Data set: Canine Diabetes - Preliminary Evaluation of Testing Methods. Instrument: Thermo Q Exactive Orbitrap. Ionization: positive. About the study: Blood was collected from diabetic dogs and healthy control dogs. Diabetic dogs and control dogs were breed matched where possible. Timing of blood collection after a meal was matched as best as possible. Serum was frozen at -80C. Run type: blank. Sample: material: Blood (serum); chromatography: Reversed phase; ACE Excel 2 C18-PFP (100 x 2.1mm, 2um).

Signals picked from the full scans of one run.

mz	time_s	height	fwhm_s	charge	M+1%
443.2392	912	2.3e5	2	1	28
128.1180	912	1.8e5	2	-	-
103.0863	912	1.5e5	2	-	-
113.0705	912	2.6e5	1	-	-
140.0815	912	1.3e5	1	-	-
126.1026	912	1.2e5	1	-	-
89.0080	913	3.9e5	1	-	-
91.0082	913	3.1e5	2	-	-
92.0062	913	1.3e5	8	-	-
110.9894	913	2.5e5	3	-	-
111.0539	913	1.1e5	2	-	-
111.9865	913	9.6e4	3	-	-
70.9909	913	1.6e5	3	-	-
140.0816	914	1.0e5	1	-	-
407.2779	914	5.0e5	2	1	24
89.0080	914	4.1e5	3	-	-
424.3044	914	1.2e5	2	1	42
133.0756	914	9.2e4	7	-	-
429.2600	914	1.9e5	3	1	34
149.0228	914	1.3e5	5	-	-
85.0759	914	4.6e5	1	-	-
113.0705	914	2.5e5	1	-	-
112.0493	914	1.1e5	3	-	-
81.5203	915	2.4e5	1	-	-
91.0080	915	2.9e5	1	-	-
110.9892	915	2.8e5	4	-	-
111.9863	915	1.1e5	3	-	-
420.2465	915	1.1e5	12	1	35
81.5204	915	2.4e5	3	-	-
113.0704	915	1.6e5	2	-	-
434.2619	915	1.4e5	8	-	-
84.0575	916	1.2e5	2	-	-
85.0759	917	4.7e5	1	1	7
103.0863	917	1.0e5	2	-	-
99.0134	917	9.4e4	2	-	-
74.0600	917	3.5e5	5	-	-
92.5031	917	2.4e5	3	-	-
356.3511	917	2.3e5	2	1	25
92.0063	917	1.1e5	1	-	-
89.0080	917	4.2e5	2	-	-
108.0556	917	1.5e5	4	-	-
89.5065	918	5.3e5	4	-	-
84.0575	918	1.2e5	6	-	-
70.9909	918	1.8e5	5	-	-
112.0490	918	1.0e5	3	-	-
93.5029	918	9.5e4	6	-	-
81.5203	919	2.6e5	2	-	-
394.3514	919	1.3e5	5	1	27
111.9863	919	9.3e4	3	-	-
85.0759	919	3.6e5	1	-	-
126.1025	920	9.2e4	2	-	-
831.5684	920	1.0e5	9	-	-
113.0704	920	2.0e5	1	-	-
70.9909	920	1.7e5	3	-	-
92.0062	920	1.1e5	2	-	-
813.6122	920	3.5e5	150	-	-
112.0490	920	1.0e5	3	-	-
89.0080	921	4.4e5	3	-	-
91.0083	921	3.8e5	6	-	-
85.0759	921	3.9e5	1	-	-
74.0600	921	3.8e5	6	-	-
113.0704	921	1.6e5	1	-	-
128.1179	921	1.6e5	1	-	-
338.3405	921	1.4e5	4	1	26
126.1024	921	1.4e5	1	-	-
140.0815	921	9.8e4	1	-	-
356.3510	921	1.9e5	3	-	-
111.9864	922	9.9e4	3	-	-
89.0080	922	4.3e5	1	-	-
110.9889	922	2.6e5	2	-	-
111.0539	922	1.2e5	1	-	-
92.0062	923	1.1e5	3	-	-
84.0575	923	9.9e4	2	-	-
92.5031	923	2.7e5	7	-	-
85.0759	923	1.0e5	1	-	-
91.0081	924	3.0e5	1	-	-
81.5203	924	2.6e5	5	-	-
420.2469	924	9.8e4	10	-	-
84.0575	924	1.0e5	2	-	-
85.0759	925	5.1e5	1	-	-
81.0447	925	2.4e5	9	-	-
113.0704	925	1.7e5	3	-	-
70.9909	925	1.7e5	4	-	-
350.3251	925	1.6e5	3	1	26
89.0080	925	4.6e5	3	-	-
110.9890	925	2.7e5	5	-	-
434.7616	925	1.6e5	77	-	-
111.9861	925	9.7e4	5	-	-
89.5065	925	5.6e5	4	-	-
85.0759	926	4.5e5	1	-	-
91.0083	926	3.2e5	2	-	-
135.0660	926	9.1e4	3	-	-
84.0575	927	1.1e5	2	-	-
81.5203	927	2.4e5	2	-	-
113.0704	927	2.7e5	1	-	-
111.0544	927	1.1e5	4	-	-
279.1581	928	1.3e5	4	-	-
89.0080	928	4.3e5	5	-	-
92.0062	928	1.3e5	2	-	-
113.0705	928	3.9e5	1	-	-
103.0864	928	3.2e5	1	-	-
128.1179	928	2.7e5	2	-	-
92.5031	928	2.7e5	6	-	-
126.1025	928	2.2e5	1	-	-
140.0815	928	2.1e5	1	-	-
87.0916	928	1.5e5	1	-	-
128.0817	928	1.4e5	1	-	-
112.0865	928	1.3e5	1	-	-
153.1131	928	1.0e5	1	-	-
101.0344	928	9.5e4	1	-	-
115.0862	928	9.2e4	1	-	-
111.0508	928	2.7e5	8	-	-
81.5203	928	2.5e5	8	-	-
149.0228	929	1.3e5	4	-	-
407.2781	929	1.1e5	3	1	38
92.0063	929	1.1e5	2	-	-
91.0082	930	3.1e5	1	-	-
112.0492	930	1.1e5	4	-	-
113.0704	930	2.7e5	2	-	-
128.1179	930	1.5e5	1	-	-
84.0575	930	1.1e5	3	-	-
102.0658	930	1.0e5	16	-	-
70.9909	930	1.6e5	3	-	-
789.6085	930	3.4e5	144	-	-
85.0759	932	4.4e5	1	-	-
92.0063	932	1.1e5	3	-	-
84.0575	932	1.1e5	6	-	-
433.2582	932	9.8e4	21	-	-
89.0080	933	4.1e5	3	-	-
111.0535	933	1.7e5	3	-	-
138.5410	933	9.9e4	2	-	-
89.5065	934	5.1e5	2	-	-
92.5031	934	2.9e5	7	-	-
732.5509	934	1.4e5	54	-	-
85.0759	934	5.5e5	1	-	-
113.0704	934	2.2e5	1	-	-
111.0660	934	1.2e5	10	-	-
149.0819	934	9.7e4	6	-	-
89.0080	935	4.2e5	4	-	-
311.2934	935	1.0e5	2	-	-
91.0055	935	1.3e5	6	-	-
85.0759	935	3.5e5	1	-	-
111.0540	936	1.3e5	3	-	-
89.5065	936	4.7e5	2	-	-
92.0062	937	1.3e5	4	-	-
92.5030	938	2.7e5	1	-	-
111.0493	938	2.1e5	6	-	-
81.5203	938	2.3e5	5	-	-
103.9550	938	1.1e5	8	-	-
85.0760	939	6.4e5	1	-	-
128.1181	939	1.4e5	1	-	-
89.5065	939	5.1e5	4	-	-
89.0080	939	4.7e5	2	-	-
92.5031	939	3.0e5	4	-	-
70.9910	939	2.2e5	13	-	-
796.6246	939	1.8e5	75	-	-
110.9893	939	2.8e5	13	-	-
91.0083	940	3.6e5	11	-	-
371.0999	940	3.0e5	3	1	35
519.1375	940	2.1e5	2	1	45
559.1297	940	1.8e5	3	1	48
128.1179	940	2.2e5	1	-	-
87.0916	940	1.6e5	1	-	-
111.9863	940	1.1e5	13	-	-
111.1421	940	9.9e4	3	-	-
78.9987	940	9.2e4	6	-	-
81.5203	941	2.4e5	1	-	-
89.5065	941	5.5e5	3	-	-
113.0705	941	3.0e5	1	-	-
126.1025	941	1.3e5	1	-	-
140.0816	941	1.1e5	1	-	-
113.0705	943	2.8e5	1	-	-
110.9912	943	2.0e5	1	-	-
92.5031	943	3.1e5	1	-	-
112.0486	943	1.3e5	6	-	-
84.0574	943	1.1e5	1	-	-
91.0083	943	3.2e5	2	-	-
111.0505	943	3.1e5	10	-	-
81.5203	943	2.4e5	4	-	-
89.0080	944	4.6e5	7	-	-
89.5065	944	4.6e5	6	-	-
114.5179	944	9.4e4	6	-	-
92.5031	944	3.1e5	2	-	-
93.5029	945	1.0e5	4	-	-
442.4064	945	9.6e4	46	-	-
87.0915	945	1.3e5	3	-	-
81.5203	945	2.1e5	2	-	-
284.9099	945	2.0e5	196	1	23
101.0344	945	9.1e4	1	-	-
128.1180	946	4.5e5	1	-	-
140.0816	946	3.6e5	1	-	-
126.1024	946	3.3e5	1	-	-
103.0864	946	2.8e5	1	-	-
108.0682	946	1.9e5	1	-	-
123.0792	946	1.8e5	1	-	-
128.0817	946	1.6e5	1	-	-
153.1132	946	1.3e5	1	-	-
142.0973	946	9.8e4	2	-	-
155.1287	946	9.7e4	1	-	-
138.0659	946	9.7e4	2	-	-
